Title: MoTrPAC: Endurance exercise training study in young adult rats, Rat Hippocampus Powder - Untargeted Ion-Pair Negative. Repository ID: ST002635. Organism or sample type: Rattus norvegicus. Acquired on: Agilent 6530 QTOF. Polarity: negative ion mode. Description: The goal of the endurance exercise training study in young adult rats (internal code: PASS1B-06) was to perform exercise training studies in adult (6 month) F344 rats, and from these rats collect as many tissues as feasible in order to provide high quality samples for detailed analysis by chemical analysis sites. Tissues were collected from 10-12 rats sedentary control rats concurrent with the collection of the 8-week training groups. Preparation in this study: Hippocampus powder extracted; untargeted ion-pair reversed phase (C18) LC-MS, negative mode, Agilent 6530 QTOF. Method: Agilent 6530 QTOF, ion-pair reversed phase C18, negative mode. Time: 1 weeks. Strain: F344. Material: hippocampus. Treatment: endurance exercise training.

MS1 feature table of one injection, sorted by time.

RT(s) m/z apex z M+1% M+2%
458 59.015 2.7e3 - - -
458 511.022 2.0e3 - - -
458 469.029 1.5e3 - - -
458 503.038 1.5e3 - - -
458 533.000 1.3e3 - - -
459 463.012 2.3e3 - - -
459 132.924 2.0e3 - - -
459 580.986 1.7e3 - - -
459 490.987 1.3e3 - - -
459 374.993 1.3e3 - - -
459 545.016 1.3e3 - - -
459 438.990 1.3e3 - - -
459 538.995 1.2e3 - - -
459 498.988 1.2e3 - - -
459 456.996 1.2e3 - - -
459 450.980 1.1e3 - - -
460 505.001 2.5e3 - - -
460 119.947 2.0e3 - - -
460 572.990 1.9e3 - - -
460 1037.932 1.8e3 - - -
460 234.976 1.3e3 - - -
461 116.929 4.6e3 - - -
461 423.000 2.8e3 - - -
461 630.098 2.3e3 - - -
461 480.988 1.6e3 - - -
462 400.080 4.4e3 1 17 -
462 482.082 3.5e3 1 20 -
462 498.053 2.5e3 - - -
462 608.117 2.2e3 1 30 -
462 587.004 2.1e3 - - -
462 476.069 2.1e3 - - -
462 463.075 1.9e3 - - -
462 564.085 1.8e3 - - -
462 478.021 1.5e3 - - -
462 558.072 1.5e3 - - -
462 303.032 1.4e3 - - -
462 779.184 1.4e3 - - -
463 660.109 4.5e3 1 24 -
463 527.015 2.7e3 - - -
463 682.094 2.3e3 - - -
463 704.118 1.6e3 - - -
463 563.057 1.4e3 - - -
463 704.068 1.1e3 - - -
464 438.994 3.2e3 - - -
464 520.997 2.5e3 - - -
464 563.015 2.4e3 - - -
464 423.026 2.2e3 - - -
464 920.137 2.0e3 - - -
464 942.121 2.0e3 - - -
464 602.997 2.0e3 - - -
464 607.028 1.8e3 - - -
464 496.192 1.3e3 - - -
464 609.013 1.2e3 - - -
464 964.109 1.2e3 - - -
464 617.021 1.2e3 - - -
465 363.008 3.6e3 - - -
465 445.010 2.8e3 - - -
465 358.947 2.5e3 - - -
465 325.015 2.5e3 - - -
465 489.041 2.2e3 - - -
465 570.077 1.9e3 - - -
465 585.043 1.7e3 - - -
465 356.995 1.5e3 - - -
465 344.001 1.5e3 - - -
466 548.097 4.8e3 1 30 -
466 1051.947 4.1e3 - - -
466 823.045 2.0e3 - - -
466 801.063 1.9e3 - - -
466 1015.025 1.7e3 - - -
466 447.031 1.6e3 - - -
466 276.942 1.4e3 - - -
466 570.957 1.4e3 - - -
466 494.964 1.4e3 - - -
466 830.106 1.4e3 - - -
466 512.969 1.2e3 - - -
466 639.008 1.2e3 - - -
467 711.032 3.8e3 - - -
467 96.970 3.6e3 - - -
467 642.983 2.7e3 - - -
467 733.015 2.3e3 - - -
467 924.992 1.7e3 - - -
467 993.041 1.7e3 - - -
467 1038.935 1.2e3 - - -
468 168.991 4.6e3 - - -
468 360.972 4.4e3 - - -
468 530.969 3.4e3 - - -
468 552.951 2.5e3 - - -
468 548.975 2.1e3 - - -
468 903.015 1.9e3 - - -
468 812.983 1.8e3 - - -
468 78.960 1.7e3 - - -
468 1004.965 1.3e3 - - -
468 445.949 1.2e3 - - -
468 1073.012 1.2e3 - - -
469 834.965 1.8e3 - - -
469 253.968 1.2e3 - - -
470 1057.050 1.7e3 - - -
470 722.949 1.4e3 - - -
471 775.038 4.3e3 - - -
471 967.019 2.7e3 - - -
471 612.984 2.2e3 - - -
471 865.070 1.9e3 - - -
471 376.119 1.5e3 - - -
471 804.965 1.5e3 - - -
471 898.971 1.3e3 - - -
471 1158.998 1.2e3 - - -
471 1137.016 1.1e3 1 95 -
472 605.040 5.1e3 - - -
472 599.986 3.1e3 - - -
472 797.020 3.0e3 1 24 -
472 1121.055 3.0e3 1 48 -
472 876.988 2.5e3 1 44 -
472 945.037 2.0e3 - - -
472 1143.036 1.5e3 1 67 -
472 1189.100 1.1e3 - - -
473 1031.025 5.2e3 1 42 -
473 449.058 5.1e3 - - -
473 1009.043 4.2e3 1 44 -
473 1053.005 3.2e3 1 33 -
473 1099.072 3.1e3 - - -
473 951.058 3.1e3 - - -
473 536.990 2.5e3 - - -
473 958.999 1.9e3 - - -
473 553.048 1.8e3 - - -
473 1046.992 1.8e3 1 36 -
473 855.010 1.7e3 - - -
473 471.038 1.6e3 - - -
473 524.981 1.5e3 - - -
473 907.091 1.3e3 - - -
473 442.988 1.2e3 - - -
473 791.087 1.2e3 - - -
473 791.969 1.1e3 - - -
474 1185.059 5.0e3 1 45 -
474 422.954 4.9e3 - - -
474 706.990 4.2e3 1 26 -
474 405.031 3.8e3 - - -
474 481.017 2.5e3 - - -
474 423.969 2.4e3 - - -
474 767.022 2.4e3 1 32 -
474 509.014 1.8e3 - - -
474 789.004 1.7e3 - - -
474 634.966 1.6e3 - - -
474 593.970 1.1e3 - - -
475 691.027 3.9e3 - - -
475 429.989 3.0e3 - - -
475 427.014 2.9e3 - - -
475 503.000 2.3e3 - - -
476 754.023 4.2e3 1 31 -
476 1113.037 1.4e3 - - -
480 1041.030 1.7e3 - - -
480 96.964 1.2e3 - - -
481 607.028 4.7e3 - - -
481 980.951 4.7e3 - - -
481 902.013 2.9e3 - - -
481 895.045 2.3e3 - - -
481 1104.037 2.2e3 - - -
481 810.982 2.1e3 1 30 -
481 450.992 1.7e3 - - -
481 880.033 1.4e3 - - -
481 541.985 1.3e3 - - -
481 824.977 1.1e3 - - -
482 1066.065 3.9e3 - - -
482 1073.584 3.5e3 - - -
482 1065.577 3.5e3 1 57 -
482 348.061 3.4e3 - - -
482 1080.584 3.3e3 - - -
482 384.007 3.3e3 - - -
482 1084.073 3.0e3 2 89 -
482 1124.012 2.4e3 1 45 -
482 782.064 2.1e3 - - -
482 1095.559 2.1e3 - - -
482 899.068 1.9e3 - - -
482 1058.573 1.9e3 - - -
482 461.944 1.7e3 - - -
482 1077.573 1.5e3 - - -
482 1134.038 1.5e3 - - -
482 1099.555 1.3e3 - - -
482 623.038 1.3e3 - - -
482 838.980 1.1e3 - - -
482 921.048 1.1e3 2 166 -
482 797.075 1.1e3 - - -
483 903.050 3.3e3 - - -
483 446.934 2.5e3 - - -
483 1139.018 2.4e3 - - -
483 749.041 2.3e3 - - -
483 1091.568 2.1e3 2 127 -
483 910.060 2.1e3 2 111 -
483 368.996 1.9e3 - - -
483 917.021 1.8e3 - - -
483 1193.030 1.2e3 - - -
486 1119.118 2.3e3 - - -
486 466.036 2.2e3 - - -
486 1139.100 2.2e3 - - -
486 323.029 2.0e3 - - -
486 460.021 2.0e3 - - -
486 867.045 1.7e3 - - -
486 1134.123 1.5e3 - - -
486 542.024 1.4e3 - - -
486 739.048 1.3e3 - - -
486 1196.076 1.3e3 - - -
486 1178.098 1.2e3 - - -
486 1125.098 1.2e3 - - -
486 1148.099 1.1e3 - - -
486 1154.109 1.1e3 - - -
487 826.050 1.7e3 - - -
487 848.037 1.5e3 - - -
487 1040.038 1.4e3 - - -
487 802.048 1.3e3 - - -
487 911.029 1.3e3 - - -
489 917.049 1.5e3 - - -
491 505.000 1.4e3 - - -
493 463.011 1.6e3 - - -
495 59.015 1.4e3 - - -
496 381.008 1.5e3 - - -
499 587.001 1.2e3 - - -
501 643.249 1.2e3 1 66 -
502 434.072 2.0e3 - - -
502 134.047 1.5e3 - - -
502 465.985 1.1e3 - - -
504 130.944 1.9e3 - - -
505 422.997 1.3e3 - - -
506 116.929 1.5e3 - - -
506 132.923 1.2e3 - - -
509 1169.121 5.3e3 - - -
509 526.028 3.8e3 - - -
509 1101.117 2.9e3 - - -
509 535.018 2.4e3 - - -
509 586.047 1.6e3 - - -
510 606.085 4.8e3 - - -
510 1070.149 3.9e3 - - -
510 794.060 3.1e3 - - -
510 461.996 2.8e3 - - -
510 797.103 2.7e3 - - -
510 738.085 2.6e3 - - -
510 670.092 2.3e3 - - -
510 1063.667 2.1e3 - - -
510 1097.106 2.0e3 - - -
510 907.606 1.7e3 - - -
510 749.038 1.7e3 - - -
510 507.020 1.5e3 - - -
510 710.121 1.4e3 - - -
510 1074.655 1.4e3 - - -
510 900.623 1.4e3 - - -
510 1183.122 1.1e3 - - -
510 778.095 1.1e3 - - -
511 888.633 4.2e3 - - -
511 1059.157 3.1e3 - - -
511 885.624 2.7e3 2 71 -
511 62.335 2.5e3 - - -
511 91.702 1.8e3 - - -
511 75.264 1.8e3 - - -
511 102.045 1.7e3 - - -
511 793.084 1.5e3 - - -
511 63.134 1.5e3 - - -
511 81.813 1.4e3 - - -
511 62.016 1.3e3 - - -
511 576.074 1.3e3 - - -
511 1140.107 1.2e3 1 58 -
511 537.080 1.2e3 - - -
511 472.084 1.2e3 - - -
511 51.376 1.1e3 - - -
512 60.011 4.4e3 - - -
512 1056.186 4.2e3 - - -
512 61.115 4.0e3 - - -
512 61.618 3.5e3 - - -
512 80.566 2.9e3 - - -
512 61.698 2.9e3 - - -
512 59.854 2.9e3 - - -
512 78.960 2.8e3 - - -
512 89.746 2.8e3 - - -
512 447.986 2.7e3 - - -
512 89.838 2.6e3 - - -
512 60.066 2.6e3 - - -
512 61.011 2.3e3 - - -
512 443.986 1.9e3 - - -
512 74.319 1.8e3 - - -
512 61.539 1.8e3 - - -
512 60.866 1.7e3 - - -
512 62.175 1.7e3 - - -
512 143.125 1.7e3 - - -
512 60.825 1.5e3 - - -
512 102.306 1.5e3 - - -
512 91.842 1.4e3 - - -
512 125.518 1.3e3 - - -
512 707.137 1.3e3 - - -
512 81.991 1.2e3 - - -
513 59.910 4.6e3 - - -
513 59.882 4.5e3 - - -
513 124.246 4.3e3 - - -
513 60.118 4.1e3 - - -
513 79.269 3.8e3 - - -
513 587.149 3.8e3 1 33 -
513 60.039 3.6e3 - - -
513 59.804 3.3e3 - - -
513 79.210 3.0e3 - - -
513 100.745 2.9e3 - - -
513 61.221 2.6e3 - - -
513 61.777 2.4e3 - - -
513 79.151 2.4e3 - - -
513 61.856 2.2e3 - - -
513 102.239 2.1e3 - - -
513 89.651 2.1e3 - - -
513 102.175 2.0e3 - - -
513 90.813 1.9e3 - - -
513 124.458 1.8e3 - - -
513 75.181 1.7e3 - - -
513 80.447 1.6e3 - - -
513 106.384 1.6e3 - - -
513 1054.199 1.4e3 - - -
513 125.942 1.3e3 - - -
513 89.699 1.3e3 - - -
513 100.940 1.2e3 - - -
513 74.148 1.2e3 - - -
514 61.063 4.0e3 - - -
514 61.169 3.3e3 - - -
514 80.626 2.7e3 - - -
514 793.045 2.3e3 - - -
514 62.281 2.1e3 - - -
514 102.108 1.9e3 - - -
514 96.970 1.7e3 - - -
514 60.906 1.6e3 - - -
514 127.433 1.5e3 - - -
514 466.013 1.5e3 - - -
514 61.657 1.5e3 - - -
514 61.275 1.5e3 - - -
514 126.581 1.4e3 - - -
514 164.325 1.2e3 - - -
514 60.954 1.2e3 - - -
514 1077.180 1.1e3 - - -
515 1070.648 2.9e3 1 33 -
515 81.872 2.7e3 - - -
515 889.135 2.7e3 2 54 -
515 63.455 2.7e3 - - -
515 1059.657 2.5e3 2 84 -
515 91.796 2.3e3 - - -
515 80.685 1.9e3 - - -
515 63.616 1.7e3 - - -
515 1071.151 1.7e3 - - -
515 91.889 1.7e3 - - -
515 63.374 1.6e3 - - -
515 81.933 1.6e3 - - -
515 63.537 1.5e3 - - -
515 62.388 1.5e3 - - -
515 63.506 1.5e3 - - -
515 103.678 1.4e3 - - -
515 51.300 1.4e3 - - -
515 80.743 1.4e3 - - -
515 83.185 1.4e3 - - -
515 809.059 1.2e3 - - -
515 66.377 1.1e3 - - -
516 1073.655 5.2e3 - - -
516 813.072 5.1e3 1 32 -
516 1096.103 4.5e3 - - -
516 899.625 4.3e3 2 69 -
516 1160.139 3.2e3 1 48 -
516 1074.158 3.1e3 - - -
516 896.616 2.9e3 - - -
516 516.052 2.6e3 - - -
516 1081.641 2.5e3 2 83 -
516 1080.139 2.0e3 - - -
516 63.294 1.8e3 - - -
516 529.003 1.6e3 - - -
516 54.577 1.4e3 - - -
516 64.746 1.4e3 - - -
516 51.228 1.3e3 - - -
517 731.077 3.9e3 1 27 -
517 368.038 3.8e3 - - -
517 516.011 3.5e3 - - -
517 1084.648 2.9e3 - - -
517 1118.084 2.2e3 - - -
517 792.090 2.2e3 - - -
517 835.056 2.1e3 - - -
517 1092.127 1.6e3 2 94 -
517 953.146 1.5e3 - - -
517 1120.085 1.4e3 - - -
517 544.000 1.2e3 - - -
518 1100.116 4.1e3 - - -
518 1163.104 3.1e3 1 50 -
518 432.036 3.0e3 - - -
518 1182.122 2.7e3 - - -
518 1106.127 2.5e3 1 62 -
518 819.084 2.4e3 - - -
518 568.046 1.8e3 - - -
518 879.038 1.6e3 - - -
518 815.022 1.5e3 - - -
518 795.063 1.4e3 - - -
518 1162.080 1.3e3 - - -
518 611.006 1.2e3 - - -
518 607.087 1.2e3 - - -
519 709.118 4.2e3 - - -
519 513.036 4.2e3 1 25 -
519 532.044 3.6e3 1 27 -
519 915.108 3.5e3 1 21 -
519 885.056 3.0e3 - - -
519 816.049 2.5e3 1 39 -
519 1185.093 1.9e3 1 44 -
519 937.089 1.8e3 - - -
519 453.016 1.7e3 - - -
519 608.030 1.6e3 - - -
519 822.061 1.5e3 - - -
